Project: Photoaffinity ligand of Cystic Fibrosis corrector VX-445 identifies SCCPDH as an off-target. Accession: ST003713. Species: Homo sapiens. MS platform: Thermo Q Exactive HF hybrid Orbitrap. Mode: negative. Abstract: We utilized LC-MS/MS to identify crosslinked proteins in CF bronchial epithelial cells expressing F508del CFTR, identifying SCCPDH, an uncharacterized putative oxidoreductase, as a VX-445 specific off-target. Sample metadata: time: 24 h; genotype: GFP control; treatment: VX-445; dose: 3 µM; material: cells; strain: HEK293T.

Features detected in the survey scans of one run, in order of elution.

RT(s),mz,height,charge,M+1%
259,134.894,1.1e5,-,-
259,278.073,2.9e4,-,-
260,197.803,5.5e4,-,-
260,197.038,5.0e4,-,-
260,136.862,7.6e4,-,-
260,201.040,3.0e4,-,-
260,306.041,7.0e4,-,-
260,162.834,4.2e4,-,-
260,387.079,3.8e4,-,-
260,261.892,3.8e4,-,-
260,275.071,3.0e4,-,-
260,167.835,2.2e4,-,-
261,481.013,2.8e4,-,-
261,168.835,5.0e4,-,-
261,531.010,2.4e4,-,-
261,174.839,5.3e4,-,-
261,160.837,5.2e4,-,-
261,471.009,2.3e4,-,-
262,118.899,2.5e4,-,-
262,168.835,5.2e4,-,-
262,418.996,2.2e4,-,-
262,285.000,5.2e4,-,-
262,349.013,4.0e4,-,-
262,222.903,2.1e4,-,-
262,136.862,1.0e5,-,-
262,165.836,7.0e4,-,-
262,351.102,6.8e4,-,-
262,229.134,4.5e4,-,-
262,226.048,4.1e4,-,-
263,136.861,3.9e4,-,-
263,174.828,2.3e4,-,-
263,102.056,5.7e4,-,-
263,195.805,3.7e4,-,-
263,299.016,3.7e4,-,-
263,381.019,3.4e4,-,-
263,288.908,2.8e4,-,-
263,157.862,2.6e4,-,-
263,363.028,2.5e4,-,-
263,128.034,2.5e4,-,-
263,142.972,2.3e4,-,-
263,513.019,2.2e4,-,-
263,202.997,4.1e4,-,-
263,188.981,3.3e4,-,-
263,167.836,3.3e4,-,-
263,413.025,2.6e4,-,-
263,249.019,3.0e4,-,-
263,138.859,2.4e4,-,-
263,283.817,2.4e4,-,-
263,217.013,2.3e4,-,-
264,317.006,5.0e4,-,-
264,340.683,4.6e4,-,-
264,213.879,2.7e4,-,-
264,259.823,2.2e4,-,-
264,134.865,1.3e5,-,-
264,235.003,6.3e4,-,-
264,168.836,6.0e4,-,-
264,335.796,3.3e4,-,-
264,313.032,2.5e4,-,-
264,220.987,5.8e4,-,-
264,135.894,2.8e4,-,-
264,483.009,2.6e4,-,-
264,525.303,2.8e4,-,-
264,305.023,2.2e4,-,-
264,171.845,2.1e4,-,-
265,221.842,1.4e5,-,-
265,210.930,4.0e4,-,-
265,399.010,3.7e4,-,-
265,123.901,3.2e4,-,-
265,286.912,3.0e4,-,-
265,172.831,2.9e4,-,-
265,174.953,2.8e4,-,-
265,333.800,2.7e4,-,-
265,321.018,2.2e4,-,-
265,297.823,2.1e4,-,-
265,253.827,1.4e5,-,-
265,187.072,6.1e4,-,-
265,174.839,6.0e4,-,-
265,174.946,4.3e4,-,-
265,257.825,3.6e4,-,-
265,331.022,2.5e4,-,-
265,217.083,2.2e4,-,-
265,222.903,2.2e4,-,-
265,153.868,1.7e5,-,-
265,160.844,1.4e5,-,-
265,160.846,5.5e4,-,-
265,199.810,2.9e4,-,-
265,177.859,2.4e4,-,-
265,338.686,2.4e4,-,-
265,177.844,2.2e4,-,-
265,155.865,1.1e5,-,-
265,208.934,1.0e5,-,-
265,524.299,8.1e4,-,-
265,160.837,7.6e4,-,-
265,267.010,6.1e4,-,-
265,342.680,3.6e4,-,-
265,117.018,2.8e4,-,-
265,254.990,2.3e4,-,-
265,140.975,2.2e4,-,-
266,137.873,3.8e4,-,-
266,172.957,3.1e4,-,-
266,169.833,2.9e4,-,-
266,223.839,2.9e4,-,-
266,417.000,2.6e4,-,-
266,134.894,1.9e5,-,-
266,78.959,1.2e5,-,-
266,315.833,7.2e4,-,-
266,172.842,6.4e4,-,-
266,223.900,5.3e4,-,-
266,334.997,3.9e4,-,-
266,213.871,2.9e4,-,-
266,304.707,2.6e4,-,-
266,154.947,2.1e4,-,-
266,160.838,6.4e4,-,-
266,252.994,5.3e4,-,-
266,154.868,3.3e4,-,-
266,281.025,2.2e4,-,-
266,160.804,2.2e4,-,-
267,261.813,1.0e5,-,-
267,170.833,8.4e4,-,-
267,191.816,4.7e4,-,-
267,134.943,4.1e4,-,-
267,185.006,2.7e4,-,-
267,193.907,2.3e4,-,-
267,211.874,4.3e4,-,-
267,174.828,3.1e4,-,-
267,383.015,2.8e4,-,-
267,139.870,2.5e4,-,-
267,221.902,1.3e5,-,-
267,418.996,2.2e4,-,-
267,495.028,2.2e4,-,-
267,258.819,1.5e5,-,-
267,136.891,6.2e4,-,-
267,317.830,4.4e4,-,-
267,100.933,4.2e4,-,-
267,145.013,2.1e4,-,-
268,260.816,6.6e4,-,-
268,172.829,4.7e4,-,-
268,302.991,2.9e4,-,-
268,129.019,2.5e4,-,-
268,116.928,5.2e4,-,-
268,168.835,4.3e4,-,-
268,299.866,3.5e4,-,-
268,413.025,2.4e4,-,-
268,174.828,2.4e4,-,-
268,153.000,2.3e4,-,-
268,346.056,4.0e4,-,-
268,180.859,2.7e4,-,-
268,365.007,2.3e4,-,-
268,274.996,2.2e4,-,-
268,256.822,1.5e5,-,-
268,170.829,3.6e4,-,-
268,465.199,3.3e4,-,-
268,119.907,3.0e4,-,-
268,384.994,2.7e4,-,-
268,176.836,2.6e4,-,-
268,263.889,2.2e4,-,-
269,132.945,1.3e5,-,-
269,147.029,1.2e5,-,-
269,160.838,7.0e4,-,-
269,195.806,6.0e4,-,-
269,367.003,4.0e4,-,-
269,173.842,3.0e4,-,-
269,160.848,2.4e4,-,-
269,166.017,1.0e5,-,-
269,72.943,8.5e4,-,-
269,177.912,5.3e4,-,-
269,297.869,3.6e4,-,-
269,167.884,2.1e4,-,-
270,146.866,2.6e4,-,-
270,199.035,6.2e4,-,-
270,195.805,5.0e4,-,-
270,130.888,3.6e4,-,-
270,374.990,2.2e4,-,-
270,118.000,1.2e5,-,-
270,70.946,1.1e5,-,-
270,201.032,2.9e4,-,-
270,151.980,2.3e4,-,-
271,116.003,1.7e5,-,-
271,195.816,6.3e4,-,-
271,152.883,6.2e4,-,-
271,195.817,3.4e4,-,-
271,119.997,3.2e4,-,-
271,232.931,2.6e4,-,-
271,217.865,2.5e4,-,-
271,195.814,8.3e4,-,-
271,96.922,7.2e4,-,-
271,197.038,6.2e4,-,-
271,280.070,4.9e4,-,-
271,256.994,3.2e4,-,-
271,128.891,3.2e4,-,-
271,129.866,2.7e4,-,-
271,127.869,1.7e5,-,-
271,209.833,1.3e5,-,-
271,150.886,5.4e4,-,-
271,161.849,4.9e4,-,-
271,278.073,4.3e4,-,-
271,215.886,3.1e4,-,-
271,254.997,2.4e4,-,-
271,282.067,2.4e4,-,-
272,181.837,1.3e5,-,-
272,179.840,1.2e5,-,-
272,183.834,4.5e4,-,-
272,200.805,1.1e5,-,-
272,215.868,4.7e4,-,-
272,163.846,4.1e4,-,-
272,154.927,4.0e4,-,-
272,213.889,3.9e4,-,-
272,203.844,2.4e4,-,-
272,195.806,4.5e4,-,-
272,197.813,6.6e4,-,-
273,441.681,3.1e4,-,-
273,439.684,2.4e4,-,-
273,202.802,2.3e4,-,-
273,158.846,1.5e5,-,-
273,195.816,2.7e4,-,-
274,268.801,2.4e4,-,-
275,315.833,5.0e4,-,-
275,126.880,3.8e4,-,-
275,317.830,3.5e4,-,-
275,119.946,2.9e4,-,-
276,158.846,1.2e5,-,-
276,143.864,2.6e4,-,-
276,180.899,2.2e4,-,-
276,187.860,1.0e5,-,-
276,141.867,4.5e4,-,-
276,128.877,2.5e4,-,-
276,192.928,2.1e4,-,-
277,136.862,7.3e4,-,-
277,189.858,6.7e4,-,-
277,102.957,4.7e4,-,-
277,168.836,2.6e4,-,-
277,170.870,2.3e4,-,-
277,157.011,2.3e4,-,-
277,170.833,3.4e4,-,-
278,146.938,4.5e4,-,-
279,152.002,7.7e4,-,-
279,267.997,2.8e4,-,-
279,190.928,6.7e4,-,-
279,246.015,2.5e4,-,-
280,278.026,3.7e4,-,-
280,287.981,2.4e4,-,-
280,210.038,5.5e4,-,-
280,399.102,2.4e4,-,-
280,421.084,2.2e4,-,-
281,256.044,2.9e4,-,-
282,115.003,2.1e5,1,5
282,128.035,1.1e5,1,7
282,144.066,6.2e4,-,-
282,182.990,3.6e4,-,-
282,170.045,3.4e4,-,-
282,71.014,2.2e4,-,-
283,599.321,1.3e5,1,32
284,106.040,4.8e4,-,-
285,597.305,3.4e4,1,36
286,271.062,1.2e5,1,12
286,367.004,3.3e4,-,-
287,146.965,4.0e4,-,-
287,275.092,2.5e4,-,-
287,142.050,2.5e4,-,-
287,503.180,2.4e4,-,-
287,238.995,2.3e4,-,-
287,371.015,2.3e4,-,-
287,264.060,4.8e4,-,-
287,301.012,2.5e4,-,-
288,271.070,3.6e4,-,-
288,393.035,4.2e4,-,-
288,185.006,2.5e4,-,-
288,497.024,2.1e4,-,-
288,259.001,5.0e4,-,-
288,381.019,3.1e4,-,-
288,128.996,3.0e4,-,-
288,283.001,2.5e4,-,-
289,207.104,1.7e5,-,-
289,413.210,6.5e4,1,27
289,409.217,4.5e4,-,-
289,334.998,3.3e4,-,-
289,436.196,3.1e4,-,-
289,410.191,2.5e4,-,-
289,189.033,2.4e4,-,-
289,207.107,7.4e4,-,-
289,571.289,3.8e4,-,-
289,391.001,3.0e4,-,-
289,337.029,2.6e4,-,-
289,241.010,5.0e4,-,-
289,267.010,4.8e4,-,-
289,432.173,3.6e4,1,35
289,205.095,2.2e4,-,-
289,146.045,1.2e5,1,10
289,435.192,1.2e5,-,-
289,129.019,8.8e4,-,-
289,116.050,6.7e4,-,-
289,235.003,4.4e4,-,-
289,130.992,4.3e4,-,-
289,176.997,3.8e4,-,-
289,349.013,3.8e4,-,-
289,383.015,2.8e4,-,-
289,154.992,2.7e4,-,-
289,186.998,2.5e4,-,-
289,358.995,2.5e4,-,-
289,119.034,2.5e4,-,-
289,249.019,2.4e4,-,-
289,513.019,2.3e4,-,-
289,419.032,2.1e4,-,-
290,359.055,1.8e5,-,-
290,144.991,5.4e4,-,-
290,319.002,3.5e4,-,-
290,204.086,3.4e4,-,-
290,437.023,2.7e4,-,-
290,515.015,2.4e4,-,-
290,254.990,2.3e4,-,-
290,519.026,2.2e4,-,-
290,274.089,1.9e5,-,-
290,181.991,3.7e4,-,-
290,342.076,3.7e4,-,-
290,174.128,3.0e4,-,-
290,465.018,2.8e4,-,-
290,401.213,2.4e4,-,-
290,142.992,2.3e4,-,-
290,547.021,2.3e4,-,-
290,477.205,2.3e4,-,-
290,116.928,6.3e4,-,-
290,174.125,4.0e4,-,-
290,268.110,2.7e4,-,-
290,449.007,2.4e4,-,-
290,323.013,4.7e4,-,-
290,341.004,4.5e4,-,-
290,152.996,4.2e4,-,-
290,202.997,3.6e4,-,-
290,351.005,3.5e4,-,-
290,431.016,2.8e4,-,-
290,447.027,2.2e4,-,-
290,136.964,2.2e4,-,-
290,417.001,2.2e4,-,-
290,127.000,2.1e4,-,-
291,92.996,1.1e5,-,-
291,232.932,4.0e4,-,-
291,405.016,3.7e4,-,-
291,299.016,3.4e4,-,-
291,305.023,3.1e4,-,-
291,399.010,3.1e4,-,-
291,469.029,2.5e4,-,-
291,415.021,2.3e4,-,-
291,285.000,4.6e4,-,-
291,252.994,4.4e4,-,-
291,101.024,4.3e4,-,-
291,226.995,3.8e4,-,-
291,387.026,3.1e4,-,-
291,117.019,2.4e4,-,-
291,331.022,2.4e4,-,-
291,233.004,2.2e4,-,-
291,200.998,2.2e4,-,-
291,348.993,2.1e4,-,-
291,209.004,4.1e4,-,-
291,317.007,4.1e4,-,-
291,352.185,2.7e4,-,-
291,483.008,2.5e4,-,-
291,413.025,2.4e4,-,-
291,353.004,2.2e4,-,-
292,154.088,1.3e5,-,-
292,187.941,1.0e5,-,-
292,273.017,3.9e4,-,-
292,286.996,3.1e4,-,-
292,131.009,2.5e4,-,-
292,162.982,2.3e4,-,-
292,389.005,2.3e4,-,-
292,214.993,2.2e4,-,-
292,486.179,2.2e4,-,-
292,94.995,4.5e4,-,-
292,180.989,3.0e4,-,-
292,401.005,2.9e4,-,-
292,333.018,2.9e4,-,-
292,179.055,2.8e4,-,-
292,307.002,2.3e4,-,-
293,145.013,1.0e5,-,-
293,373.010,4.7e4,-,-
293,355.020,4.6e4,-,-
293,172.117,3.7e4,-,-
293,318.052,3.2e4,-,-
293,230.080,2.3e4,-,-
293,289.012,2.3e4,-,-
293,291.007,5.5e4,-,-
293,232.059,5.4e4,-,-
293,223.000,2.7e4,-,-
293,82.954,2.1e4,-,-
293,215.032,4.6e4,-,-
293,172.957,2.9e4,-,-
293,276.991,2.8e4,-,-
293,445.176,2.8e4,-,-
293,451.002,2.4e4,-,-
293,417.017,2.1e4,-,-
294,241.113,3.5e4,-,-
294,368.999,3.3e4,-,-
294,269.005,2.2e4,-,-
294,236.999,2.1e4,-,-
294,308.097,4.3e4,-,-
294,297.994,2.2e4,-,-
295,154.061,6.9e4,-,-
296,162.838,5.5e4,-,-
296,160.841,5.2e4,-,-
297,174.033,2.1e4,-,-
